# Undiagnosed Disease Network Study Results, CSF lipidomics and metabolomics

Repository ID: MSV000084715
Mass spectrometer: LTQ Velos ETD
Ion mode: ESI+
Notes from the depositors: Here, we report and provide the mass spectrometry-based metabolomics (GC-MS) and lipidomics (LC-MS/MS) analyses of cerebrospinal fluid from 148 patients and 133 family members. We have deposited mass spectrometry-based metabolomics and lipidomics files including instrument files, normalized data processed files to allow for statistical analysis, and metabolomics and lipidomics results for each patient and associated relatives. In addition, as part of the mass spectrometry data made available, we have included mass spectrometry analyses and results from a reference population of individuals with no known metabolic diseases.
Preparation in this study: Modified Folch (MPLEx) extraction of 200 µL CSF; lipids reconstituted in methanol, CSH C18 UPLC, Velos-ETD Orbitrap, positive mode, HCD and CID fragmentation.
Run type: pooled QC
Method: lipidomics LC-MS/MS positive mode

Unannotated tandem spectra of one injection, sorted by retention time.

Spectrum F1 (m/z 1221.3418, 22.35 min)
266.9919,62
281.0904,123
282.1980,64
326.1703,57
341.0562,70
342.1380,92
355.0962,572
355.9920,273
360.0272,52
369.0317,170
371.2712,87
429.1568,311
430.1145,65
503.0412,125
504.2026,150
577.5147,59
578.3312,97
726.2629,47
947.0541,54
1170.2709,43
1184.1744,59
1185.6360,833
1186.3586,999

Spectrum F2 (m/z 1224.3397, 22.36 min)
281.0807,121
284.2747,68
298.2310,106
325.1109,62
344.0411,77
355.1017,354
356.2113,191
357.1047,63
359.2520,112
371.0582,165
373.0397,108
415.0931,65
429.0291,82
429.9349,142
431.1646,205
432.2402,71
433.1140,58
445.1882,88
447.1390,68
503.2598,79
504.0942,87
505.1962,117
506.0474,144
507.1786,103
669.2661,64
1187.4413,158
1188.5049,599
1189.2996,999

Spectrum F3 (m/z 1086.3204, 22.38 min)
267.0571,118
268.9644,148
283.0634,105
299.0707,74
300.0256,53
342.2079,63
355.1464,280
356.0004,135
414.9304,111
429.1902,201
430.1104,103
444.5052,50
446.1891,136
503.1718,304
504.2213,439
578.2089,59
682.3111,103
756.4989,60
799.1145,128
1022.0427,107
1029.9048,237
1037.6819,646
1038.4951,999
1042.6442,80
1045.1985,99
1052.0693,717
1054.1812,107

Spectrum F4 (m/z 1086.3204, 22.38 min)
267.0551,42
281.0995,105
324.9846,55
341.0942,56
355.0720,406
429.1139,481
445.0389,96
446.9194,42
503.0191,489
577.0610,134
593.2610,42
667.0811,42
799.0538,119
998.0507,103
1020.6451,45
1035.9578,335
1037.2085,999
1051.1779,420
1070.0862,104

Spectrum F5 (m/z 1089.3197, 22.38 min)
237.1329,146
248.9402,143
284.1788,124
286.0064,156
324.7653,133
327.0590,165
341.1122,185
355.0244,436
356.9973,469
429.1419,280
430.4848,287
431.1854,195
432.0001,172
504.0358,194
505.0983,505
506.1767,633
521.2085,191
580.0408,178
727.9592,196
791.4896,195
802.1011,148
1024.0674,339
1037.5663,120
1038.5092,520
1039.6512,126
1040.2913,999
1044.7086,193
1054.4232,785

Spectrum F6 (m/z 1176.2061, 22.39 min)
905.1253,53
950.9709,67
965.0189,194
1039.0035,545
1053.0345,322
1068.6028,46
1069.2640,85
1091.3945,108
1126.9766,999
1141.0796,341
1142.0575,67
1143.1986,321
1158.2767,68
1159.1255,486

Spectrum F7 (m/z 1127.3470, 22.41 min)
757.0938,273
794.7659,107
817.2796,277
831.1413,189
910.6272,245
966.1556,418
1039.5004,958
1040.3228,999
1069.6237,79
1109.6561,114
1111.0388,343
1112.1720,97

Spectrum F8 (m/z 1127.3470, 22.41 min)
355.1147,65
669.0015,106
683.4475,56
742.9446,85
817.0695,51
831.1252,83
904.7847,55
925.6151,137
951.1242,149
965.1651,418
1039.1570,999
1042.6222,85
1055.9529,68
1068.7775,66
1075.2051,65
1108.9606,53
1110.0090,48

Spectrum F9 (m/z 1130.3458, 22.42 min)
357.2564,61
431.2914,264
550.0775,348
728.9349,461
853.7753,195
893.0997,388
893.9235,153
906.3751,200
907.1979,700
933.7353,303
952.9504,468
968.2097,324
1041.8418,999
1042.7808,174
1086.5273,225
1099.5254,361
1111.7153,441
1112.7660,119
1114.1288,424

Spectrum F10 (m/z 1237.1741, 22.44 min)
1012.9745,53
1027.0635,168
1099.9346,82
1100.9731,470
1114.0847,71
1115.1095,453
1116.9313,44
1130.2181,64
1131.0631,165
1187.9263,135
1189.0052,999
1202.9045,748
1203.9785,42
1205.0194,380
1220.9403,990

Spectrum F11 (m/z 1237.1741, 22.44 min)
1012.0219,51
1025.9708,114
1099.1584,61
1100.1086,475
1114.0861,372
1130.0132,144
1186.8081,57
1188.0375,994
1201.5255,99
1202.1776,377
1203.1089,47
1204.0460,383
1220.0154,999

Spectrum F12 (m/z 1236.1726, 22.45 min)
1010.9973,63
1025.0017,114
1098.9952,523
1112.9481,354
1129.0031,117
1186.9332,999
1200.9948,510
1202.8402,398
1218.9098,700

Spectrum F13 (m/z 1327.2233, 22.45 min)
1071.2838,57
1100.2139,49
1101.0557,251
1114.2513,110
1115.1187,248
1130.9509,91
1175.1235,105
1189.0299,640
1201.0763,57
1202.1613,78
1203.2454,375
1205.0897,233
1220.0944,47
1221.0448,432
1221.6682,52
1263.2162,80
1276.0493,159
1277.1299,999
1292.6260,356
1293.3328,409

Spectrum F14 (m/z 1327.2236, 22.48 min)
877.9363,50
1099.1942,120
1100.0735,150
1113.3947,110
1114.1454,215
1174.0902,77
1188.0400,859
1201.8817,207
1203.0826,169
1204.0256,132
1219.0359,109
1219.9335,252
1220.5737,119
1241.8066,45
1262.0038,102
1269.4750,44
1275.9767,999
1277.2358,45
1290.4805,59
1291.9823,518
1293.9508,44

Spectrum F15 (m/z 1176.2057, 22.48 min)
953.0766,55
967.1310,69
1041.1362,337
1054.2365,48
1055.1498,210
1128.9999,401
1143.0835,999
1145.0454,270
1160.5580,149
1161.1893,245

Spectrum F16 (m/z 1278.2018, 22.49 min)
504.1010,72
739.7402,102
830.7579,55
834.9221,60
1028.1398,128
1029.0017,131
1091.0586,46
1103.0031,151
1115.0533,50
1117.3496,175
1134.7188,46
1173.0685,61
1191.1907,999
1223.8427,51
1238.7738,79
1247.0420,113
1260.2346,117

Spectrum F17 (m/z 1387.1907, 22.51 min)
1161.0542,146
1174.9740,198
1190.3900,121
1191.0728,219
1234.9509,66
1247.0227,53
1248.8676,883
1262.8522,246
1263.9666,75
1265.0187,327
1280.9144,219
1322.9355,84
1336.3676,305
1337.0310,999
1352.9343,522
1353.9333,47
1355.0677,66
1370.9449,71

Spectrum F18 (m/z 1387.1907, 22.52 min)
1160.0269,127
1174.1742,145
1189.2904,49
1190.1609,232
1234.1603,60
1248.0294,999
1261.2797,57
1262.1488,219
1264.0149,337
1279.2028,46
1280.2257,233
1335.6530,376
1336.3026,907
1350.6711,43
1351.6161,188
1352.2946,466

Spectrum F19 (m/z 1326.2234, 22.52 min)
1011.0098,52
1025.0433,56
1085.1644,101
1099.0413,330
1113.0773,289
1129.0352,117
1173.0914,137
1187.1233,747
1200.3955,63
1201.2170,250
1203.1774,390
1219.0573,281
1241.6495,52
1261.2258,130
1275.0232,999
1291.0106,547
1293.1068,130
1309.0522,60

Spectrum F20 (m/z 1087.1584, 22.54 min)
357.1451,47
967.1433,90
1053.9741,121
1055.1670,999
1070.1497,87
1071.2319,998

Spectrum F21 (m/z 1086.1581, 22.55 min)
965.1494,168
1052.9175,877
1053.7191,47
1068.9806,999
1069.6564,123

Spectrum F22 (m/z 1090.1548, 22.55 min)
969.3372,61
1056.0891,41
1057.1776,608
1073.1307,999

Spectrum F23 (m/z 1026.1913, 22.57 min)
147.0657,303
149.0449,601
207.0326,85
221.0844,523
225.0431,162
239.0952,121
266.9993,57
281.0511,200
285.0099,53
299.0621,84
326.9661,97
341.0178,150
344.9770,77
355.0712,66
359.0292,78
400.9846,282
415.0360,52
418.9956,44
460.9520,323
475.0030,110
534.9703,357
594.9371,518
608.9896,162
654.9040,323
668.9573,181
728.9233,999
742.9749,248
816.9949,58

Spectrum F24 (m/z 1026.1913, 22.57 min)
905.0693,239
992.5557,170
993.1913,999
1009.0835,173

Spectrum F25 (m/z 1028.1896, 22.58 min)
147.0657,394
149.0448,819
207.0326,118
221.0842,634
222.0845,115
225.0428,157
281.0509,223
341.0173,149
400.9838,259
401.9839,135
402.9820,146
460.9516,203
461.9528,156
462.9495,168
534.9686,195
535.9704,145
536.9680,267
594.9367,218
595.9374,237
596.9347,407
610.9871,129
655.9050,130
656.9026,253
670.9541,170
728.9231,244
729.9238,455
730.9213,999
744.9728,276

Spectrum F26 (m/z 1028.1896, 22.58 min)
906.0610,44
907.0377,206
994.2609,216
995.0604,999
1010.2590,54
1011.0717,155

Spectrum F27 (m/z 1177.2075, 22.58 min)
966.0530,98
1039.0471,48
1040.0732,339
1054.0895,115
1128.0005,568
1142.0359,999
1143.9662,124
1158.8982,50
1160.2009,376

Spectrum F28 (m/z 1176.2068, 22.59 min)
950.8959,81
965.0649,132
1038.9701,464
1052.9950,181
1126.9574,650
1140.4728,198
1141.1221,999
1142.2690,47
1143.0619,172
1159.0150,572

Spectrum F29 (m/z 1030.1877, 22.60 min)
147.0656,462
149.0448,999
151.0414,211
221.0844,692
222.0850,224
223.0811,240
225.0425,176
239.0951,140
281.0498,154
400.9838,144
402.9814,210
462.9485,237
535.9699,128
536.9684,248
537.9719,137
595.9388,128
596.9337,354
597.9355,226
598.9345,333
656.9015,200
657.8989,142
658.9017,175
670.9572,137
729.9276,173
730.9218,553
731.9207,545
732.9179,964
746.9686,257

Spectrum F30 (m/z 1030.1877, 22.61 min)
908.2192,55
909.1125,179
996.2324,248
997.1661,999
1012.2763,67
1013.1647,193

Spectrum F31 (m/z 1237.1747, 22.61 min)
878.0420,98
1026.9641,249
1099.0509,62
1101.0220,642
1115.1433,405
1117.0659,70
1188.4365,398
1189.1692,999
1203.1666,316
1204.9469,598
1221.0426,662
1221.9235,103

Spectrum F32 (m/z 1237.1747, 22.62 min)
664.5077,49
965.1036,87
1011.8542,133
1026.1866,70
1098.9967,72
1099.9843,204
1114.0581,224
1116.0363,88
1130.1589,204
1187.9601,999
1201.3706,91
1202.0292,160
1203.0590,85
1204.0667,781
1219.4432,149
1220.1143,672

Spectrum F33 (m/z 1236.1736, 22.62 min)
461.0910,42
965.2051,44
1025.1061,173
1098.8824,290
1113.1747,399
1115.1536,47
1129.0214,77
1187.0524,999
1192.0057,40
1201.1664,208
1202.4655,204
1203.2406,770
1219.2451,555

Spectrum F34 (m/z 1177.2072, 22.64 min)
953.0546,40
954.0658,68
967.0167,42
968.1094,84
1040.9668,82
1042.0387,343
1056.0597,124
1072.1349,61
1129.0817,105
1130.0469,573
1143.0153,93
1144.0524,999
1146.0884,184
1161.9760,532

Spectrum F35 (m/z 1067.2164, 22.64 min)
430.0172,257
504.3614,73
684.5765,234
726.7241,148
730.7371,213
757.5740,103
771.7615,222
784.8322,469
785.5129,292
840.5490,66
891.1154,360
905.0737,999
979.2068,304
982.8495,870
1007.0677,455
1007.8311,761
1011.6678,357
1019.8867,374
1031.6548,514
1048.7236,78
1050.0548,595

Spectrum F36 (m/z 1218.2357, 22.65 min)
472.1475,136
575.4034,170
593.4954,794
837.5528,206
892.9302,369
958.9186,245
967.3505,289
982.0277,247
982.9942,165
996.8726,158
1037.1832,159
1038.2410,94
1046.6885,179
1055.0037,337
1057.3594,516
1103.5967,288
1107.2386,137
1113.7645,78
1130.2915,634
1131.2705,696
1134.5222,187
1160.0665,55
1168.0204,92
1169.4131,348
1178.1842,999
1183.2106,262
1201.8468,142
1203.0957,567

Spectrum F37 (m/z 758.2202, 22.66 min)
147.0656,231
149.0448,446
207.0324,118
221.0843,465
225.0429,191
239.0949,94
266.9989,72
281.0510,999
285.0094,85
299.0616,477
326.9657,122
341.0176,715
344.9765,97
355.0700,395
359.0284,344
400.9848,51
415.0367,481
429.0884,156
475.0032,67

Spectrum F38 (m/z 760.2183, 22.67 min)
147.0655,319
149.0447,635
207.0322,147
221.0842,542
222.0847,144
223.0800,109
225.0428,239
239.0948,113
281.0509,999
282.0513,422
283.0482,359
299.0616,461
300.0620,199
301.0589,174
326.9652,108
341.0175,609
342.0179,346
343.0153,355
355.0699,309
356.0703,194
357.0672,203
359.0282,285
360.0286,156
361.0258,173
415.0365,328
416.0368,283
417.0347,335
431.0863,96

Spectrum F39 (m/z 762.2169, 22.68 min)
147.0654,504
149.0446,886
151.0415,255
221.0841,640
222.0851,334
223.0803,310
225.0429,304
281.0510,999
282.0513,774
283.0482,947
284.0483,326
299.0614,454
300.0618,340
301.0585,433
341.0173,498
342.0177,524
343.0151,732
344.0150,349
355.0695,260
356.0706,309
357.0674,377
358.0673,212
359.0296,249
360.0287,237
361.0255,378
416.0367,338
417.0345,505
418.0344,380

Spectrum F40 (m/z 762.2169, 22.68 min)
281.0777,675
282.0762,606
283.0653,771
284.0447,287
285.0280,114
299.0195,129
300.0518,107
301.0615,155
341.0265,82
342.0212,94
343.0142,134
344.0227,70
355.0823,77
356.0534,88
357.0962,141
358.0894,79
417.0245,86
429.1239,172
430.1010,286
431.0706,517
432.0820,396
433.0610,201
503.1024,160
504.1713,483
505.1323,903
506.0996,999
507.0823,520
744.1179,97

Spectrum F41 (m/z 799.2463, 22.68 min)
184.0733,999

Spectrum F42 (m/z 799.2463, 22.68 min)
184.0470,999
547.4469,64
558.4420,78
710.9090,45
739.6620,577
740.5970,137
781.0727,52
781.6968,132
782.3071,47

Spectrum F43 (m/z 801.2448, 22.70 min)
184.1224,999
186.1049,49
198.0681,224
325.3359,174
430.0793,235
519.4454,146
548.2220,219
728.4932,138
743.5793,196
765.0426,61
772.9171,74
775.0514,170
788.0143,78

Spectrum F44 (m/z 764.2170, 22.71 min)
281.0550,161
282.0555,176
283.0375,483
284.0414,245
285.0240,268
286.0993,51
301.0343,87
302.0118,46
303.0084,40
343.0286,63
343.9949,57
344.9956,59
357.1089,63
358.0662,53
359.0824,69
430.1292,41
431.1019,159
432.0750,166
433.0649,260
434.0594,109
435.0990,80
505.1284,171
506.1346,265
507.0815,531
508.0825,284
509.0835,284
747.2501,53
764.2108,999

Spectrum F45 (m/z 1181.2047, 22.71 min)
954.9839,48
956.0918,86
969.3101,57
970.1152,64
1042.1576,57
1043.1238,168
1044.0878,506
1057.2449,43
1058.2201,102
1073.3584,60
1074.1410,94
1131.3215,123
1132.1625,568
1146.1194,999
1147.4452,72
1148.2180,127
1164.0438,224

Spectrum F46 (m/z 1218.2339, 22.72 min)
447.1244,85
596.7465,61
769.3987,174
996.7268,90
1037.8470,249
1041.0140,267
1042.1089,212
1047.9374,138
1054.0192,189
1098.5688,201
1114.0618,175
1117.6937,156
1129.1864,391
1130.1537,999
1159.8457,277
1160.7449,354

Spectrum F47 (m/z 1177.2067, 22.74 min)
953.0636,44
967.1182,104
1040.0725,73
1041.0505,497
1055.1323,117
1071.0538,152
1128.0553,62
1129.1427,525
1143.1149,999
1144.5317,58
1145.1738,62
1160.4399,44
1161.2161,123

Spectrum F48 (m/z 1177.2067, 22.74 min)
952.0624,60
965.9629,108
1039.2451,99
1040.0476,527
1053.2042,52
1054.1215,134
1069.4335,48
1070.0881,142
1128.0845,683
1141.4387,188
1142.1860,999
1142.9513,57
1144.0427,104
1160.1162,182

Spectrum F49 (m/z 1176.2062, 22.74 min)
876.9894,52
951.0521,143
965.0585,147
1039.0697,709
1053.0404,185
1069.0031,208
1126.4825,88
1127.1063,582
1140.5544,352
1141.1650,999
1141.9132,41
1143.0847,131
1159.0626,182

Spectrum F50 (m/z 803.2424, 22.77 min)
184.0287,277
186.0998,102
358.9834,177
385.0565,409
401.0876,487
412.3241,241
414.9276,65
462.0294,172
467.0386,219
491.4016,129
527.4858,113
541.0970,294
625.1129,70
661.5366,144
714.8656,999
715.9346,507
758.9804,98
759.6862,422
760.4537,459
766.9526,117
774.8953,332
784.7111,118
785.8050,251
786.4282,77
787.0632,292

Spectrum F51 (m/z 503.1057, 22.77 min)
147.0655,448
149.0446,843
167.0552,68
221.0841,301
239.0949,51
281.0508,999
299.0614,471
326.9655,386
341.0172,259
344.9762,310
359.0285,113
415.0364,370
